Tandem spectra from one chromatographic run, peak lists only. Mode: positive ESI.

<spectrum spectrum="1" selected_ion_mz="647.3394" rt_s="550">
<mass>647.340 527.390 567.381</mass>
<y>999 57 38</y>
</spectrum>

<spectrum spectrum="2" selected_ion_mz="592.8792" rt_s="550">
<mass>592.880 177.109 133.087 144.079 289.161</mass>
<y>999 130 103 77 74</y>
</spectrum>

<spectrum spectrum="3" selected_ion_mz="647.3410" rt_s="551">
<mass>647.341 527.390 311.290 283.261</mass>
<y>999 56 46 35</y>
</spectrum>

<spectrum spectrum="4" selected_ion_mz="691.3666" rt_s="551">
<mass>691.367 571.417</mass>
<y>999 42</y>
</spectrum>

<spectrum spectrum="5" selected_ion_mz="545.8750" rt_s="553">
<mass>133.085 177.111 144.075 166.088 377.211 221.138 333.189 188.100 289.163 210.119 421.235 375.200</mass>
<y>999 887 624 506 338 245 241 232 228 208 208 199</y>
</spectrum>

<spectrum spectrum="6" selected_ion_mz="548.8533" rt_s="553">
<mass>548.851 177.113 188.104 546.404 133.083 419.220</mass>
<y>999 120 70 68 64 52</y>
</spectrum>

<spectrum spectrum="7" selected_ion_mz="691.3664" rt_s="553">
<mass>691.366 571.403</mass>
<y>999 75</y>
</spectrum>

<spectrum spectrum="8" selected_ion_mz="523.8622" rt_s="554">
<mass>177.111 133.084 166.089 144.075 377.211 333.190 188.105 413.274 421.247 131.068</mass>
<y>999 742 733 532 495 366 254 205 168 163</y>
</spectrum>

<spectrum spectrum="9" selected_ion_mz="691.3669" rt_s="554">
<mass>691.366 571.422</mass>
<y>999 27</y>
</spectrum>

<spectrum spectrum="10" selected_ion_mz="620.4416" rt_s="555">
<mass>620.442 133.085</mass>
<y>999 39</y>
</spectrum>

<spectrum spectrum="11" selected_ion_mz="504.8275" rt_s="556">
<mass>504.826 144.074 502.378 377.212 333.189 463.253 177.109 501.818 188.099</mass>
<y>999 194 162 143 101 80 70 70 65</y>
</spectrum>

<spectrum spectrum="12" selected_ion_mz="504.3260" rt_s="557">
<mass>504.325 501.375 133.085 502.383 177.109 144.077 377.216 333.192 289.157 481.261</mass>
<y>999 164 126 87 85 68 60 54 51 49</y>
</spectrum>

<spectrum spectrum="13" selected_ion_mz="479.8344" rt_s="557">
<mass>333.189 289.160 377.212 177.112 133.084 233.067 144.077 221.138 166.088 457.307 421.225</mass>
<y>999 669 664 556 459 368 366 286 277 264 257</y>
</spectrum>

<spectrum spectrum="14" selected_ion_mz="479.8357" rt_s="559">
<mass>333.186 144.076 133.085 166.092 221.137 289.164 177.113 377.207 463.238 437.241</mass>
<y>999 945 938 823 639 615 575 507 410 381</y>
</spectrum>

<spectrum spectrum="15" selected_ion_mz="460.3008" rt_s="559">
<mass>460.300 133.090 457.355 333.189 383.314 144.072 458.347 457.293</mass>
<y>999 165 135 104 98 72 66 65</y>
</spectrum>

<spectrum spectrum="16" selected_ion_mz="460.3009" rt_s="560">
<mass>460.300 377.213 457.352 133.087 383.314 166.091 333.197 457.293 437.228 289.163</mass>
<y>999 124 106 83 74 72 63 55 49 45</y>
</spectrum>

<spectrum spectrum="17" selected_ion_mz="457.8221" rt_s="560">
<mass>177.111 133.087 144.078 333.192</mass>
<y>999 924 872 872</y>
</spectrum>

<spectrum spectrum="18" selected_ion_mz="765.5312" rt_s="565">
<mass>765.530</mass>
<y>999</y>
</spectrum>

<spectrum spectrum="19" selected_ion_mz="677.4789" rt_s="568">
<mass>677.479</mass>
<y>999</y>
</spectrum>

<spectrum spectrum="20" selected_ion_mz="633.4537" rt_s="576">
<mass>633.456 144.075</mass>
<y>999 40</y>
</spectrum>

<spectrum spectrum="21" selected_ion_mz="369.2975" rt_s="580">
<mass>369.298 106.087 311.293 354.330 324.373</mass>
<y>999 119 107 40 32</y>
</spectrum>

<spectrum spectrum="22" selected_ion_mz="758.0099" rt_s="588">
<mass>133.087 144.075 221.140 177.112 166.091 333.193 188.103 375.199 265.168 758.000 427.300 232.126 146.091 210.119 254.141 419.219 311.297 161.115 463.258 457.305 421.240 377.209</mass>
<y>999 508 410 384 377 329 279 259 257 226 200 197 196 193 193 190 185 174 174 171 164 155</y>
</spectrum>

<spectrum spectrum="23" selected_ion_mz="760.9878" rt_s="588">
<mass>760.991 177.112 144.075 221.142 377.217 166.091 133.087 188.103 265.163 759.449 399.271</mass>
<y>999 127 106 98 83 63 57 48 46 44 38</y>
</spectrum>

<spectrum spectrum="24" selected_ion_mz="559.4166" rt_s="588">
<mass>559.418 309.274</mass>
<y>999 50</y>
</spectrum>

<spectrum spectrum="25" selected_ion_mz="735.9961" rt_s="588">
<mass>133.087 177.112 144.075 166.089 377.218 232.127 210.113 421.241 300.225 221.140 331.169 333.192 378.214 457.315 155.098 701.384 124.080 188.104</mass>
<y>999 855 812 744 455 443 336 331 287 284 284 262 219 214 206 200 187 185</y>
</spectrum>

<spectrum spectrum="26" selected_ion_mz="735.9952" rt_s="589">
<mass>133.086 177.111 166.090 144.076 377.209 333.188 188.103 221.137 210.111 102.067 331.178 471.324 131.073 265.167 232.128 485.348 523.280 421.243 419.227 243.117 736.003</mass>
<y>999 800 592 586 452 433 291 290 286 246 242 241 209 196 191 180 170 162 142 138 138</y>
</spectrum>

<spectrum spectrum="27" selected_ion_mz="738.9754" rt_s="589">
<mass>738.976 166.090 133.086 144.079 221.137 333.186 377.208 177.112 188.097 485.351 735.510 300.230 736.521 419.221 421.239 659.369 289.169</mass>
<y>999 111 82 71 60 59 54 42 39 37 36 34 34 32 31 31 27</y>
</spectrum>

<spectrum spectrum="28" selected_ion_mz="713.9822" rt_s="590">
<mass>133.086 177.112 144.077 377.211 166.090 333.188 421.238 221.139 188.102 124.078 134.091 289.163 155.100 210.117 111.117 265.164 441.318 313.302 419.228 378.211 443.292 117.091</mass>
<y>999 876 437 368 366 357 248 236 230 220 210 160 159 146 141 120 112 105 104 98 98 97</y>
</spectrum>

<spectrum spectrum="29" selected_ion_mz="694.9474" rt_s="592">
<mass>694.948 144.077 691.497 692.497 133.085 166.089 188.103 377.214 333.184 334.189 221.139 177.111 422.244 464.261 287.148 232.126 210.117 102.066 178.111</mass>
<y>999 118 99 94 80 57 56 48 48 39 35 29 28 21 21 20 18 17 17</y>
</spectrum>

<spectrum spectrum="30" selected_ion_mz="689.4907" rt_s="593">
<mass>133.085 177.113 144.076 166.089 188.102 333.188 377.217 221.138 141.162 309.190 210.119 529.378 427.303 421.241 232.124 155.102 459.280 375.195 485.344 300.736 419.224 134.085</mass>
<y>999 645 519 449 386 314 277 250 160 156 144 135 128 120 109 106 106 103 103 100 98 97</y>
</spectrum>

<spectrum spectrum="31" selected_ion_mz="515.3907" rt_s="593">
<mass>515.391 309.271</mass>
<y>999 54</y>
</spectrum>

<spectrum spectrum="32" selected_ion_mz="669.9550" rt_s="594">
<mass>133.086 177.112 144.075 166.090 221.138 333.188 188.101 377.213 178.113 421.237 210.115 419.232 117.092 313.313 463.243 265.167 232.128 457.315 501.347 146.096 331.167 657.371</mass>
<y>999 894 629 629 513 469 455 380 347 302 264 227 208 198 190 185 173 168 156 152 150 150</y>
</spectrum>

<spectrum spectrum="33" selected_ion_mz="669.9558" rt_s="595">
<mass>144.077 177.112 133.087 166.089 333.189 377.207 188.105 421.237 657.345 313.308 102.069 221.136 457.309 124.080 419.226 283.266 117.092</mass>
<y>999 836 717 495 476 348 314 289 288 256 240 234 220 216 209 208 197</y>
</spectrum>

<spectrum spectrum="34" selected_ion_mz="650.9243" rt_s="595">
<mass>650.923 648.474 647.468 144.077 177.112 166.091 133.086 188.106 333.186 377.218</mass>
<y>999 235 195 112 94 76 66 46 40 39</y>
</spectrum>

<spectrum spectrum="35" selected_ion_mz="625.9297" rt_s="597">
<mass>133.086 166.089 144.076 177.111 377.215 210.114 333.189 221.141 421.240 188.102 283.257 199.090 419.222 375.195 102.066 265.162 117.088</mass>
<y>999 899 894 741 590 548 525 416 370 309 308 260 234 221 192 184 179</y>
</spectrum>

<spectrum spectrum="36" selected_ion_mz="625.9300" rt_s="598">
<mass>283.262 133.086 177.113 144.077 221.141 166.089 377.214 284.266 421.245 188.103 463.244 333.188 232.120 486.341 613.343 178.116 134.093 441.324 131.070 117.091</mass>
<y>999 723 518 314 305 290 277 240 222 170 155 137 117 111 111 105 93 89 86 84</y>
</spectrum>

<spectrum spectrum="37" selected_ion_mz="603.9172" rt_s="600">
<mass>177.112 133.087 377.215 144.077 166.089 333.187 421.238 221.136 188.101 232.125 289.159 225.257 419.226 413.293 210.115 117.087 543.379 178.114 265.167 455.328 309.189 331.172</mass>
<y>999 811 798 666 620 565 405 366 336 328 273 266 260 256 251 234 220 214 203 202 200 199</y>
</spectrum>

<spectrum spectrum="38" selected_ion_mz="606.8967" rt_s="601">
<mass>604.445 603.443 606.896 177.111 333.185 144.079 166.089 283.262</mass>
<y>999 684 612 49 48 44 38 33</y>
</spectrum>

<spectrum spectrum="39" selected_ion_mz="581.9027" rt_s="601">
<mass>283.262 133.087 177.111 284.264 144.076 166.090 377.216 471.326 419.224 221.137 569.308 421.240 333.190 455.327 265.162 422.248 375.198 188.102 155.097 399.270 507.266 487.331</mass>
<y>999 207 204 152 141 94 71 56 53 46 46 45 40 38 38 34 34 33 33 33 33 32</y>
</spectrum>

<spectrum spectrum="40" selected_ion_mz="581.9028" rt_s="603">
<mass>283.262 133.083 284.266 177.111 166.089 144.077 421.238 333.187 377.222 285.265</mass>
<y>999 223 175 165 153 144 137 117 98 87</y>
</spectrum>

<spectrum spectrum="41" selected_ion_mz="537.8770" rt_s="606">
<mass>283.261 177.113 133.088 377.216 166.088 144.076 443.283 221.141 525.284 284.263 210.112 375.199 124.082 413.279 333.184 265.159</mass>
<y>999 804 454 408 380 368 265 257 248 211 208 205 198 184 174 166</y>
</spectrum>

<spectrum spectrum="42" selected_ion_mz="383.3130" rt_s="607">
<mass>383.312 368.386 338.381</mass>
<y>999 108 35</y>
</spectrum>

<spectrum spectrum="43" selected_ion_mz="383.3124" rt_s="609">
<mass>383.313 368.390 338.379</mass>
<y>999 189 44</y>
</spectrum>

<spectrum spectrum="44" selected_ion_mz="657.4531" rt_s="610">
<mass>657.452</mass>
<y>999</y>
</spectrum>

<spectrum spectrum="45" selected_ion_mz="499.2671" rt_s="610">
<mass>499.265 496.832 496.328 142.937 497.336 419.308</mass>
<y>999 249 107 84 52 38</y>
</spectrum>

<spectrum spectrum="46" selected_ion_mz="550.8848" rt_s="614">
<mass>133.086 310.283 177.112 393.205 309.273 221.139 210.111 144.076 166.092</mass>
<y>999 542 505 479 404 373 315 265 260</y>
</spectrum>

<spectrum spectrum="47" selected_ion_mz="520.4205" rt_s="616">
<mass>309.278 310.282 441.350 442.354 133.086 311.286 177.107</mass>
<y>999 277 251 111 72 61 52</y>
</spectrum>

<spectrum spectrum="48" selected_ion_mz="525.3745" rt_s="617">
<mass>525.374 133.088</mass>
<y>999 44</y>
</spectrum>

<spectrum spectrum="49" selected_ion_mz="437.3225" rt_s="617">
<mass>437.321 255.230 435.302 283.259 142.938 395.215</mass>
<y>999 183 104 59 58 51</y>
</spectrum>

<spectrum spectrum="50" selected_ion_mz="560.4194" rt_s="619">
<mass>560.417 309.278 558.397</mass>
<y>999 179 150</y>
</spectrum>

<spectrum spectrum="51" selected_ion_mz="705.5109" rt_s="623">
<mass>705.511</mass>
<y>999</y>
</spectrum>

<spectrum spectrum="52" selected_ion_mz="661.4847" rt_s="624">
<mass>661.485 659.471</mass>
<y>999 50</y>
</spectrum>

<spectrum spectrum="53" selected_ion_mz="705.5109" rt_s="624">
<mass>705.510 703.501</mass>
<y>999 29</y>
</spectrum>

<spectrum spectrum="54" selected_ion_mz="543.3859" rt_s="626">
<mass>543.385 485.381 486.381</mass>
<y>999 151 46</y>
</spectrum>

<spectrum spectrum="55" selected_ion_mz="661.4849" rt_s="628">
<mass>661.486 659.462</mass>
<y>999 39</y>
</spectrum>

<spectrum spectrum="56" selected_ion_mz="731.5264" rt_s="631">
<mass>731.528</mass>
<y>999</y>
</spectrum>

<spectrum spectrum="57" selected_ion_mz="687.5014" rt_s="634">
<mass>687.501 687.850</mass>
<y>999 12</y>
</spectrum>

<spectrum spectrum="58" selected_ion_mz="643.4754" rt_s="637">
<mass>643.475</mass>
<y>999</y>
</spectrum>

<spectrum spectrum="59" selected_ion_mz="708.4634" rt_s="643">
<mass>708.463 188.103 166.089 133.086 377.210 701.395 177.112 221.137 144.075 309.183</mass>
<y>999 85 65 57 57 48 42 38 31 28</y>
</spectrum>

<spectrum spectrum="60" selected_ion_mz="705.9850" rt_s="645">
<mass>703.501 133.084 166.089 144.075 177.112 210.118 333.189 188.102 469.342</mass>
<y>999 690 666 502 487 475 419 255 209</y>
</spectrum>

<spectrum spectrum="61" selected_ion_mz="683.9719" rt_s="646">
<mass>133.085 177.112 166.087 188.101 144.077 377.214 210.110 221.138 265.171 199.123 178.114 421.242 111.115 254.139 341.347 232.124 333.182 499.371 124.084 471.330 102.067 131.076</mass>
<y>999 859 704 517 510 390 362 322 296 276 260 245 244 242 234 228 228 225 224 224 217 197</y>
</spectrum>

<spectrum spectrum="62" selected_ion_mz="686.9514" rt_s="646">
<mass>686.953 177.112 144.075 377.215 133.087 166.088 188.101 178.112 333.194 199.092 421.232</mass>
<y>999 113 99 94 88 80 80 44 43 42 37</y>
</spectrum>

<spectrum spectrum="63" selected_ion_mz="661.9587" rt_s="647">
<mass>659.470 177.112 133.087 144.075 166.090 377.216 188.101 221.139 333.186 421.243 265.166 102.069 210.116 254.142 376.198 134.087 287.146 613.332 146.093 375.200 422.244 529.374</mass>
<y>999 478 429 331 317 267 259 228 222 162 113 112 105 100 90 89 88 88 85 84 84 83</y>
</spectrum>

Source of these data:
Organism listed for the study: Homo sapiens
Mass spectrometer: maXis
This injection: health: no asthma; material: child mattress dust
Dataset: Mattress Dust
MassIVE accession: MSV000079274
